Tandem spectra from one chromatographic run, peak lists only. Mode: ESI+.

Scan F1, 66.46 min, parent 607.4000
# peak_mz|Relative
95.0863|6
272.2113|5
273.2142|4
279.1165|10
280.1199|12
281.1222|5
336.1828|4
439.2065|23
495.2699|100
551.3323|26

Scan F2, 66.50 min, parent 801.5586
# peak_mz|Relative
184.0748|85
185.0779|10
219.1759|100

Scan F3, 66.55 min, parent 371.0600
# peak_mz|Relative
116.9689|13
195.0375|100
268.9518|8
310.9989|10
329.0096|13
353.0464|4
371.0569|8

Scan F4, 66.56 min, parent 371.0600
# peak_mz|Relative
195.0037|23
259.2409|11
295.0801|11
310.9889|8
329.0281|100
353.0465|17
355.1250|10

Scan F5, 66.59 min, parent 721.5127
# peak_mz|Relative
184.0307|100
185.1414|32
380.3876|10
397.3532|66
451.5249|13
465.4747|11
580.6963|82
595.5034|11
694.5470|12
703.6976|45

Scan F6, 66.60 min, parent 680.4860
# peak_mz|Relative
311.2678|63
369.3630|14
380.3728|10
396.4408|24
433.3043|13
621.3776|49
624.4988|35
645.1655|10
662.6092|100
663.5835|43

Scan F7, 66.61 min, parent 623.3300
# peak_mz|Relative
117.0109|100
165.0324|17
215.0848|16
353.1901|31
361.0993|50
387.1514|23
417.1620|88
433.1574|17
434.1603|29
623.3226|84

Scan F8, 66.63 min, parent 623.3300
# peak_mz|Relative
361.1057|15
417.1767|100
567.3192|9

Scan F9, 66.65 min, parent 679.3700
# peak_mz|Relative
423.5041|12
441.3908|9
451.5123|8
507.6612|8
607.6283|14
623.5608|39
643.5893|8
660.6168|15
661.5994|100
662.5665|49

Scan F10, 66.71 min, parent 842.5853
# peak_mz|Relative
184.0493|5
731.4623|7
783.7566|5
787.3571|100
788.0940|4
807.7916|9
824.1018|4
824.9386|11
825.7163|11

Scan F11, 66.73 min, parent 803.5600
# peak_mz|Relative
184.0748|100
185.0785|20
186.0797|6
219.1762|6
220.1800|7
750.4764|20
768.4880|21

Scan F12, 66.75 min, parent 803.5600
# peak_mz|Relative
184.0451|10
219.1184|100
220.1059|85
221.0618|20
561.1254|7
730.4884|9
750.5958|22
768.4148|37
785.0903|16
786.3011|66

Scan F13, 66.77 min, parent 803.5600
# peak_mz|Relative
184.0273|8
219.1072|100
220.1389|66
221.0939|17
730.5597|13
750.5403|16
768.5060|26
784.9763|16
785.9844|25
786.6173|29

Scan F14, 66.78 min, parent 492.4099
# peak_mz|Relative
228.2310|55
265.2437|9
282.2696|100
447.3935|10
474.5144|23

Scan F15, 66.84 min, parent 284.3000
# peak_mz|Relative
248.2881|21
249.2181|48
256.3176|10
266.2515|28
267.2287|100
268.0231|4

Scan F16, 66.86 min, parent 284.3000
# peak_mz|Relative
101.9663|5
158.1593|12
248.2410|10
249.3013|40
266.2181|54
267.2531|100

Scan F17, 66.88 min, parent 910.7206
# peak_mz|Relative
423.4431|21
489.1667|25
493.5954|21
601.6926|19
629.5632|31
854.8097|25
874.9180|22
875.8613|20
892.5275|100
893.2738|53

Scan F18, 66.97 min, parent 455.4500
# peak_mz|Relative
383.4616|25
399.3562|6
437.4602|100
438.4873|13

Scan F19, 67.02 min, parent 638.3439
# peak_mz|Relative
283.2291|9
311.2642|11
451.4153|6
526.3325|5
579.7958|5
580.6249|20
581.3008|16
582.2804|100
620.7236|9
621.3986|26

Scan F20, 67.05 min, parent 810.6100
# peak_mz|Relative
184.0100|100
537.4838|7
669.6931|9
751.6119|7
754.4869|15
792.9120|7
793.7357|10

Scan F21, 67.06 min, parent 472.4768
# peak_mz|Relative
118.8966|85
158.0332|84
211.7852|78
313.7608|95
348.2357|82
363.3015|85
366.1767|100
406.3644|78

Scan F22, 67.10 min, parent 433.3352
# peak_mz|Relative
85.0934|45
127.0716|61
141.1364|76
275.1127|100
289.1062|99
293.1574|28
320.9690|41
377.1266|48
415.4599|60
416.3893|24

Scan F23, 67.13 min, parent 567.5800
# peak_mz|Relative
281.3226|45
282.3183|91
283.2972|54
300.3069|24
309.3317|42
310.3262|100
311.2999|68
328.3392|31
329.3222|20
549.5922|32

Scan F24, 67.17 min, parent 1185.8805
# peak_mz|Relative
505.5261|62
565.8420|85
616.5754|58
677.5765|60
704.7152|56
706.5648|63
1127.2744|82
1150.9150|90
1155.5640|72
1167.1548|100

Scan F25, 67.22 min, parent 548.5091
# peak_mz|Relative
281.2973|93
282.3006|95
284.2969|21
309.3287|86
310.3322|100

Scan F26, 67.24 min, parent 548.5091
# peak_mz|Relative
281.2603|54
282.2746|100
284.2692|28
309.3333|50
310.2987|62
342.0285|4
475.4614|21
530.5396|23
531.4755|10

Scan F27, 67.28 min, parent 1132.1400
# peak_mz|Relative
469.6839|21
567.5068|30
581.3605|19
685.5964|100
692.7028|30
970.8734|18
1071.8339|23
1114.1648|23
1114.9371|23
1116.1426|19

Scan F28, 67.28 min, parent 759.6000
# peak_mz|Relative
116.9689|33
184.0746|42
195.0376|100
314.3080|7

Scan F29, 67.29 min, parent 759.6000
# peak_mz|Relative
184.0457|15
195.0042|100
281.1178|7
282.1667|4
504.2169|7
565.6415|44
741.8344|8

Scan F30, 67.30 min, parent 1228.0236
# peak_mz|Relative
280.9332|10
282.1755|11
565.6605|100
601.1512|10
709.3665|13
732.4617|15
820.8976|11
1021.9352|11
1182.8682|15
1211.4008|16

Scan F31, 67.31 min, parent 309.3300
# peak_mz|Relative
308.2965|1
309.1893|1
309.2392|1
309.2553|1
309.2717|1
309.3288|100

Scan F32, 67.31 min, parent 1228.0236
# peak_mz|Relative
565.6156|100
640.6578|9
669.7491|9
814.3030|8
848.6541|15
1162.6355|16
1175.5022|8
1193.4207|18
1209.4396|21
1211.2471|11

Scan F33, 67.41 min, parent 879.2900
# peak_mz|Relative
237.0641|13
238.0587|6
608.2518|6
829.5887|23
830.3268|100

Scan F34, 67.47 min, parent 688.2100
# peak_mz|Relative
342.1058|7
342.9909|14
357.0538|22
358.0668|10
359.1424|10
429.1946|15
430.1153|28
431.0967|100
432.0747|56
433.0693|93

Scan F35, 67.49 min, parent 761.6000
# peak_mz|Relative
183.9938|100
185.0140|20
194.9845|6
505.2938|5
620.6520|6

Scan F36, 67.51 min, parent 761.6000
# peak_mz|Relative
184.0041|100
185.0154|16
194.9713|7
505.2246|5
506.1434|6
620.5350|10
743.5769|6
761.6053|49

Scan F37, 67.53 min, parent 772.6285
# peak_mz|Relative
184.0283|100
369.0984|5
631.6339|17

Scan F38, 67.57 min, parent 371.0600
# peak_mz|Relative
195.0200|21
259.1328|5
294.9634|10
310.9809|10
329.0293|100
353.0451|14
355.0883|6

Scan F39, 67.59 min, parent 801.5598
# peak_mz|Relative
184.0585|10
203.1636|4
219.1484|100
728.4761|6
783.8262|13
784.5145|26

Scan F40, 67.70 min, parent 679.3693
# peak_mz|Relative
379.3139|9
442.4462|10
451.5529|45
522.6114|10
539.7567|9
591.4097|12
607.6357|15
621.4099|9
661.5663|100
662.5623|64

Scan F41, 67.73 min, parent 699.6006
# peak_mz|Relative
269.2961|5
357.2461|41
375.2719|14
429.3142|100
680.9587|5
681.6148|47

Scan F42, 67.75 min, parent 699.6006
# peak_mz|Relative
357.3101|42
375.3868|15
429.3662|100
552.5884|4
681.0078|7
681.6758|48

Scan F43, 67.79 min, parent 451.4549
# peak_mz|Relative
359.4058|5
377.4002|15
397.4175|100

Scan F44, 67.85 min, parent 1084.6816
# peak_mz|Relative
1011.6217|56
1028.7023|10
1067.6646|100

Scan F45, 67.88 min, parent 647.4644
# peak_mz|Relative
347.1460|4
385.1924|6
441.2921|57
442.3008|13
591.4217|17
592.4586|5
629.6536|5
647.4559|100

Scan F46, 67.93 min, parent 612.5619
# peak_mz|Relative
221.0866|9
264.2707|63
299.0647|7
355.0726|18
356.0734|12
357.0711|27
444.1832|9
499.2443|24
500.2467|100
556.3105|34

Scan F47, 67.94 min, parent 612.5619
# peak_mz|Relative
264.2541|22
313.3316|24
339.2581|26
355.0205|21
356.0553|19
357.0392|43
556.3348|100
577.6207|29
594.6212|32
595.5406|41

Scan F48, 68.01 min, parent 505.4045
# peak_mz|Relative
217.2142|8
235.2246|15
393.3206|11
417.8905|8
433.5160|13
449.3642|10
455.4607|23
469.5069|17
487.5265|100
488.3290|63

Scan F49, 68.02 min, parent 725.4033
# peak_mz|Relative
333.3410|24
339.9802|30
351.3183|100
706.9644|13
707.8156|15
708.4388|53

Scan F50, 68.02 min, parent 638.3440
# peak_mz|Relative
283.2653|24
310.3117|6
311.2964|21
337.0240|4
393.0891|10
394.0940|7
525.1837|9
526.1863|29
581.2465|13
582.2500|100

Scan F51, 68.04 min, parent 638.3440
# peak_mz|Relative
283.3307|8
311.3697|9
339.3199|8
580.6329|5
581.3374|14
582.2703|100
603.5750|6
619.7776|9
620.6942|10
621.4332|26

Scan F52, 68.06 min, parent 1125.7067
# peak_mz|Relative
459.0771|15
871.8761|16
899.2941|32
899.9292|26
955.6730|100
1011.7076|86
1067.8555|65
1068.7344|24
1069.9395|37
1107.2458|22

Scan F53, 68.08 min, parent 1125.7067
# peak_mz|Relative
637.6299|10
899.5996|23
955.5331|100
1011.6825|93
1064.7720|12
1067.8160|46
1068.7429|27
1070.2092|11
1107.1422|23
1107.9954|12

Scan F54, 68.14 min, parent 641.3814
# peak_mz|Relative
194.9817|39
283.2735|28
297.2787|24
384.4085|34
412.3627|26
494.4770|17
585.3674|15
622.6692|16
623.7240|100
624.6309|86

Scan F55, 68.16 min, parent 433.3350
# peak_mz|Relative
85.1063|33
127.1059|56
141.0585|56
275.1779|100
289.1585|86
293.1837|36
320.8642|65
322.8589|47
377.1736|34
415.3886|48

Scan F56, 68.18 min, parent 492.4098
# peak_mz|Relative
228.2603|6
282.2741|13
447.3540|100
474.4898|9

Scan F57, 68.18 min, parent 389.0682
# peak_mz|Relative
95.0861|100
108.0335|53
109.1020|73
174.2068|50
223.0559|50
285.9843|57
369.9886|58
378.8312|49

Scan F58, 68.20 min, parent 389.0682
# peak_mz|Relative
136.9949|8
149.0363|11
249.2178|7
267.0231|8
277.2437|11
331.2694|10
333.3866|11
343.2595|11
371.3130|100
372.2856|44

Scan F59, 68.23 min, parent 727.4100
# peak_mz|Relative
340.0799|21
341.0227|14
342.0117|26
351.3848|95
352.4079|45
353.3726|60
454.4823|12
708.8053|23
709.9396|76
710.5669|100

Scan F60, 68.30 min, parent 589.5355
# peak_mz|Relative
305.2569|49
306.1989|19
307.3034|17
323.3590|17
327.3462|20
333.3755|13
517.6019|16
553.5707|15
571.5940|100
572.5161|21

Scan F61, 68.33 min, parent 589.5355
# peak_mz|Relative
305.3006|54
306.3381|8
308.3314|7
309.3374|56
310.3506|9
327.2676|15
333.2498|9
459.5146|7
571.6219|100
572.6635|17

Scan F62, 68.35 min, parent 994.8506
# peak_mz|Relative
369.2435|31
423.3992|74
451.8175|31
463.5185|30
547.8971|30
721.4896|36
743.2993|82
950.7844|60
976.9955|30
977.8890|100

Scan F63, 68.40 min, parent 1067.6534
# peak_mz|Relative
787.3359|7
843.4015|41
899.4645|66
955.5277|100
956.5267|7
1011.5897|29

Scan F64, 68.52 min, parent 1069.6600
# peak_mz|Relative
787.3365|8
788.3405|35
789.3440|40
843.4034|12
844.4045|63
845.4078|100
900.4660|31
901.4709|65
956.5295|16
957.5338|45

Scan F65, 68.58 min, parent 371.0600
# peak_mz|Relative
116.9690|13
195.0378|100
268.9520|8
310.9993|10
329.0100|13
353.0468|5
371.0574|8

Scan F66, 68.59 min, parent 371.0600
# peak_mz|Relative
195.0371|19
259.1669|6
295.0077|10
310.9685|9
329.0268|100
353.0534|15

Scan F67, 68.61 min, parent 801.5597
# peak_mz|Relative
184.0465|9
203.1705|4
219.1190|100
660.6389|16
728.5198|8
783.9083|19
784.5835|19

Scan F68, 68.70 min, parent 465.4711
# peak_mz|Relative
373.4064|5
375.4347|4
391.4409|18
393.4441|5
411.4395|100

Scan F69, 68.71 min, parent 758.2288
# peak_mz|Relative
149.0461|57
221.0861|31
225.0447|31
239.0969|27
281.0534|46
299.0642|100
341.0208|27
355.0728|44
359.0312|75
415.0402|53

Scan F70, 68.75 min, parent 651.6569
# peak_mz|Relative
593.6063|100
633.6216|10
651.6604|14

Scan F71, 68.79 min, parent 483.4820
# peak_mz|Relative
465.5214|100

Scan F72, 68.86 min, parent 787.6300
# peak_mz|Relative
116.9689|55
184.0746|34
195.0374|100
675.2110|6
731.2739|8

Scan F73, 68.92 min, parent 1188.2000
# peak_mz|Relative
594.6499|86
595.6804|100
663.3041|41
857.5640|46
929.0886|44
1041.6356|34
1153.5090|68
1159.4995|88
1169.9546|42
1170.8390|31

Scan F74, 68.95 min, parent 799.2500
# peak_mz|Relative
183.9898|100
423.4731|5
487.2958|7
547.5491|5
665.6696|4
763.8297|8
765.5413|5
780.8575|7
781.6924|37
782.5751|6

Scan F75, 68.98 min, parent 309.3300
# peak_mz|Relative
309.1729|1
309.1896|1
309.2227|1
309.2389|1
309.2554|1
309.2718|1
309.3290|100

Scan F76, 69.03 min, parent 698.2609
# peak_mz|Relative
149.0459|62
167.0565|27
221.0860|100
225.0444|94
239.0967|72
281.0530|29
295.1053|45
299.0638|54
311.2966|13
369.1241|19

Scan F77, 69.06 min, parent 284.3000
# peak_mz|Relative
158.1594|20
249.2555|52
256.2652|23
266.3329|22
267.2897|100

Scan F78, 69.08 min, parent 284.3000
# peak_mz|Relative
158.1474|19
249.2420|48
266.3151|30
267.2746|100

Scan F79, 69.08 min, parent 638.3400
# peak_mz|Relative
283.2647|6
311.2967|6
525.1837|5
526.1865|17
581.2473|12
582.2502|100

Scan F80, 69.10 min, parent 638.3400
# peak_mz|Relative
581.2759|17
582.2837|100
583.2976|8
593.6425|9
621.1942|24

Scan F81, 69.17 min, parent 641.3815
# peak_mz|Relative
194.9760|63
283.2256|24
311.3871|14
452.6543|21
480.5746|21
585.3804|21
606.7212|15
622.6250|39
623.7726|100
624.6743|30

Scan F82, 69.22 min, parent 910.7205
# peak_mz|Relative
383.2506|9
479.3330|18
707.5522|16
715.7599|12
749.8066|9
815.3828|12
847.5374|26
850.4352|25
892.9038|100
893.6753|25

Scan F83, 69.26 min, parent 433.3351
# peak_mz|Relative
127.1349|54
141.0716|80
148.9939|23
275.0931|100
289.1333|83
293.2113|26
320.9062|62
322.9376|38
377.1060|25
415.4741|65

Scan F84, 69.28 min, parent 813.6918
# peak_mz|Relative
184.0163|100
795.8177|32

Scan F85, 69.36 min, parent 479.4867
# peak_mz|Relative
387.4192|4
405.4044|19
407.4273|5
425.4455|100

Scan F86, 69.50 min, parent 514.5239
# peak_mz|Relative
261.1403|21
412.0223|14
429.4913|16
440.3646|15
451.1347|15
454.2702|14
487.3412|13
496.8108|100
497.4589|77
498.2792|20

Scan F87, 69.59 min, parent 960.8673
# peak_mz|Relative
310.3706|5
689.6807|9
708.5167|7
754.6847|5
855.7268|6
882.6270|5
925.8024|50
943.2347|37
943.8987|100
944.8239|9

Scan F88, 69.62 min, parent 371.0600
# peak_mz|Relative
116.9689|14
195.0376|100
268.9519|8
310.9991|10
329.0097|14
353.0466|5
371.0572|8

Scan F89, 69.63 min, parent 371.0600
# peak_mz|Relative
194.9664|22
259.2032|6
294.9504|12
310.9734|8
329.0043|100
352.9969|18
355.1394|5

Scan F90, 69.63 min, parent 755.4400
# peak_mz|Relative
340.0262|14
341.1280|13
341.9474|15
362.3940|24
379.3420|82
380.4233|47
381.4536|72
699.6309|7
737.1182|32
738.3242|100

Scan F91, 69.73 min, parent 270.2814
# peak_mz|Relative
158.0914|100
210.2092|8
228.2817|10
229.1559|4
252.2592|21
253.2791|15

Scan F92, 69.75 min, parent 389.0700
# peak_mz|Relative
165.1359|9
179.1366|10
195.1676|4
333.3768|7
343.2935|9
371.1261|100
372.3146|44

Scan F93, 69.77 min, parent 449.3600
# peak_mz|Relative
85.0755|46
141.1559|62
142.1384|65
289.1602|27
290.1453|100
291.0989|96
308.2354|44
309.2210|40
431.3693|60
449.3560|49

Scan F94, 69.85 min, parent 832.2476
# peak_mz|Relative
149.0460|34
221.0861|37
225.0446|21
239.0968|30
281.0535|25
285.0121|26
299.0642|55
355.0727|100
359.0312|30
415.0401|26

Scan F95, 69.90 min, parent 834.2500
# peak_mz|Relative
149.0461|64
221.0863|50
239.0969|41
281.0536|33
285.0122|33
299.0643|71
355.0729|100
356.0738|46
357.0710|67
359.0311|32

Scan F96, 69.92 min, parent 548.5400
# peak_mz|Relative
247.2442|10
264.2711|6
265.2551|16
282.2817|58
284.2972|100
530.5344|4

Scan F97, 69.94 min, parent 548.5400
# peak_mz|Relative
247.2391|5
265.2423|10
282.2566|100
284.2836|72
530.5657|28
548.5350|5

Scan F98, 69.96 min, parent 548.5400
# peak_mz|Relative
247.2374|4
265.2431|9
282.2549|100
284.2553|75
530.5463|29
548.5443|5

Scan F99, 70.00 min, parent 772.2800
# peak_mz|Relative
149.0460|64
167.0568|26
184.0748|46
221.0861|100
225.0446|94
239.0968|82
281.0533|29
295.1056|36
299.0640|61
369.1249|18

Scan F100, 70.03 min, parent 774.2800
# peak_mz|Relative
149.0459|78
167.0566|31
184.0746|81
221.0861|100
225.0444|89
227.0409|24
239.0968|86
240.0975|24
295.1052|28
299.0639|44

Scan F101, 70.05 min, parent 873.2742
# peak_mz|Relative
184.0750|100
289.0463|32
309.2802|81
574.1208|29
591.0054|36
648.2014|29
762.6299|30
814.9135|29
843.6089|30
854.8194|29

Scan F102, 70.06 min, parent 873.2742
# peak_mz|Relative
309.3102|28
437.3118|17
574.6274|15
575.6738|17
587.7781|12
771.9456|19
814.7942|15
855.0192|33
855.8844|100
856.9758|48

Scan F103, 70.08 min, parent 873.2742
# peak_mz|Relative
309.3030|26
310.0822|9
577.5125|10
597.6073|11
812.8939|15
814.8241|19
843.5962|10
854.9315|51
855.8003|100
856.6862|25

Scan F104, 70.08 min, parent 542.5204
# peak_mz|Relative
101.0601|34
188.1077|33
217.0862|26
243.0211|29
244.1717|100
246.1853|23
262.1819|33
290.1778|78
514.4601|42
524.5272|36

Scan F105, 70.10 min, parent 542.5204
# peak_mz|Relative
129.0064|16
244.1964|11
451.5139|46
465.4603|65
495.5535|15
507.1187|27
514.6049|10
524.4291|64
525.4289|100
526.1317|9

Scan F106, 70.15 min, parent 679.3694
# peak_mz|Relative
283.2646|11
309.6874|12
325.2808|11
341.1678|10
607.3167|22
621.6013|19
623.7797|24
660.9478|26
661.7041|100
662.5999|29

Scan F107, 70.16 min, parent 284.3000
# peak_mz|Relative
158.1998|19
170.1145|5
199.2182|6
248.2290|15
249.2101|52
256.2686|13
266.2567|31
267.3011|100

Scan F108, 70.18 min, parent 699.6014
# peak_mz|Relative
269.2044|5
357.2647|43
375.2462|18
429.2826|100
681.5491|46

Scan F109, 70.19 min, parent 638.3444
# peak_mz|Relative
283.2649|11
337.0260|33
338.0289|15
393.0892|31
394.0933|29
470.1241|11
525.1842|19
526.1874|54
581.2484|13
582.2502|100

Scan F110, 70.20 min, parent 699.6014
# peak_mz|Relative
269.2497|5
357.3068|50
375.3772|17
429.3379|100
681.6406|48

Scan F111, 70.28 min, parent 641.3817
# peak_mz|Relative
195.0126|100
283.2330|31
311.2373|11
312.2820|10
389.3421|20
424.4329|10
585.4513|11
622.9691|41
623.6251|74
624.4337|57

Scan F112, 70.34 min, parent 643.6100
# peak_mz|Relative
111.1183|7
117.8742|7
161.1180|7
206.1504|6
315.9118|7
363.3663|6
374.1771|7
548.9146|6
607.1299|7
643.6155|100

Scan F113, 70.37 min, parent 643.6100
# peak_mz|Relative
341.3436|62
342.3217|57
513.5759|12
514.5381|6
584.7774|9
585.5916|11
607.5069|6
608.6937|100
625.6522|35
626.6047|44

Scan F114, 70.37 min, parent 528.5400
# peak_mz|Relative
133.0873|58
152.0563|56
190.0936|56
218.9532|53
221.1616|59
255.1969|53
298.9167|100
414.1101|65
446.1422|52
510.5066|75

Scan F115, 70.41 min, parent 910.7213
# peak_mz|Relative
447.0409|31
451.4176|42
525.6672|31
637.4465|31
833.7555|35
847.8370|51
865.1947|31
875.9978|35
892.9945|100
893.8074|38

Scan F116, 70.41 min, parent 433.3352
# peak_mz|Relative
98.9850|100
149.0244|15
208.9548|12
210.9517|15
244.9988|7
377.0941|5

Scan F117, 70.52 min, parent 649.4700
# peak_mz|Relative
347.2500|5
348.2421|5
385.3014|6
386.3170|10
441.4193|48
442.3571|100
443.3235|12
591.5131|5
592.5033|41
593.5013|8

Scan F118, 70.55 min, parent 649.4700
# peak_mz|Relative
347.2992|6
348.2910|6
385.3558|8
386.3764|10
441.5099|57
442.4162|100
443.3580|12
591.6946|6
592.5699|43
593.5254|6

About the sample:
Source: Mus musculus
Mass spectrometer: LTQ Orbitrap Velos
Preparation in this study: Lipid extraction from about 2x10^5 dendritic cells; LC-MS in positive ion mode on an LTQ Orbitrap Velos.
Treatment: West Nile virus wild type (WNV-NY)
Time: 24 h
Material: dendritic cells
Method: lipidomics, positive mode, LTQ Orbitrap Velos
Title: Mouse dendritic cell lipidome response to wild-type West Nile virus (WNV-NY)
